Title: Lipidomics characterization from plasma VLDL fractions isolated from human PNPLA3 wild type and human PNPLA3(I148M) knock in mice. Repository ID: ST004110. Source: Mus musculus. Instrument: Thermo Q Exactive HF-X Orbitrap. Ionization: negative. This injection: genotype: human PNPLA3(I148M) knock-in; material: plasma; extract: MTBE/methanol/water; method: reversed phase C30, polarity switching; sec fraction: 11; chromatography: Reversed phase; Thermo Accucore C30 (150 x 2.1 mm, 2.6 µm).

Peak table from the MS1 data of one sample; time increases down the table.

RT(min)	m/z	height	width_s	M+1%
12.82	610.842	9.3e4	11	-
12.83	317.097	8.9e4	10	-
12.83	357.153	5.7e4	6	-
12.83	315.082	5.4e4	6	-
12.84	249.120	9.0e4	9	-
12.84	612.594	7.8e4	4	-
12.84	250.981	7.8e4	14	-
12.84	287.070	7.1e4	13	-
12.86	236.930	7.5e4	12	-
12.86	576.882	6.1e4	7	-
12.87	224.992	1.4e5	28	-
12.87	245.989	9.8e4	17	-
12.87	403.093	7.2e4	34	-
12.87	688.959	6.1e4	8	-
12.89	346.997	6.6e4	19	-
12.89	285.909	5.8e4	11	-
12.90	467.448	6.7e4	5	-
12.92	709.648	9.4e4	44	-
12.92	396.891	6.5e4	11	-
12.92	514.921	6.5e4	6	-
12.92	481.463	6.3e4	12	-
12.92	236.106	5.8e4	11	-
12.93	582.882	7.1e4	7	-
12.95	262.990	7.4e4	10	-
12.96	415.925	5.8e4	9	-
12.98	248.932	9.1e4	9	-
12.99	304.914	9.4e4	33	-
12.99	362.942	7.7e4	18	-
12.99	294.954	6.7e4	11	-
13.01	353.955	8.9e4	4	-
13.02	403.093	7.8e4	5	-
13.02	735.583	7.7e4	9	-
13.04	248.831	9.1e4	5	-
13.04	231.048	7.7e4	35	-
13.04	212.965	7.4e4	23	-
13.04	600.921	4.7e4	8	-
13.05	249.117	1.0e5	28	-
13.08	249.964	1.4e5	25	-
13.08	582.909	1.1e5	26	-
13.08	317.097	1.1e5	21	-
13.08	342.053	8.4e4	4	-
13.08	202.918	7.8e4	17	-
13.08	840.946	6.3e4	3	-
13.09	355.087	1.4e5	19	-
13.09	396.892	1.1e5	19	-
13.09	243.060	9.2e4	28	-
13.09	280.090	8.7e4	44	-
13.09	301.525	7.8e4	22	-
13.09	358.087	7.3e4	7	-
13.11	737.583	1.8e5	14	55
13.11	813.599	1.8e5	15	-
13.11	604.852	1.8e5	43	-
13.11	814.600	1.6e5	10	-
13.11	249.214	1.2e5	15	-
13.11	640.811	1.1e5	20	-
13.11	844.948	1.1e5	12	-
13.11	576.882	1.1e5	21	-
13.11	616.871	9.2e4	28	-
13.11	658.820	8.5e4	28	-
13.11	1069.555	8.3e4	12	-
13.11	385.135	7.9e4	17	-
13.11	589.904	7.1e4	8	-
13.11	584.841	6.9e4	8	-
13.11	262.075	5.4e4	10	-
13.12	468.942	2.0e5	13	-
13.12	455.152	1.4e5	18	-
13.12	209.154	8.6e4	17	-
13.12	400.109	7.9e4	25	-
13.12	480.961	7.5e4	14	-
13.12	634.881	7.3e4	12	-
13.12	485.162	6.6e4	6	-
13.12	494.853	6.2e4	11	-
13.12	434.981	5.8e4	8	-
13.12	229.108	5.6e4	8	-
13.12	216.118	5.5e4	6	-
13.14	538.861	2.0e5	10	-
13.14	550.880	1.8e5	13	-
13.14	554.874	1.6e5	15	-
13.14	656.823	1.3e5	42	-
13.14	927.564	1.3e5	13	58
13.14	652.830	1.3e5	31	-
13.14	500.907	1.3e5	12	-
13.14	880.618	1.3e5	10	-
13.14	466.945	1.1e5	12	-
13.14	514.922	1.0e5	10	-
13.14	300.081	1.0e5	21	-
13.14	586.838	9.3e4	18	-
13.14	690.956	8.9e4	28	-
13.14	397.369	8.0e4	19	-
13.14	638.814	7.9e4	4	-
13.14	301.115	6.7e4	16	-
13.15	359.108	2.0e5	18	-
13.15	299.098	1.8e5	31	-
13.15	538.927	1.7e5	25	-
13.15	372.114	1.7e5	27	-
13.15	536.864	1.6e5	17	-
13.15	482.958	1.6e5	15	-
13.15	540.859	1.5e5	9	-
13.15	443.151	1.5e5	17	-
13.15	369.103	1.4e5	14	-
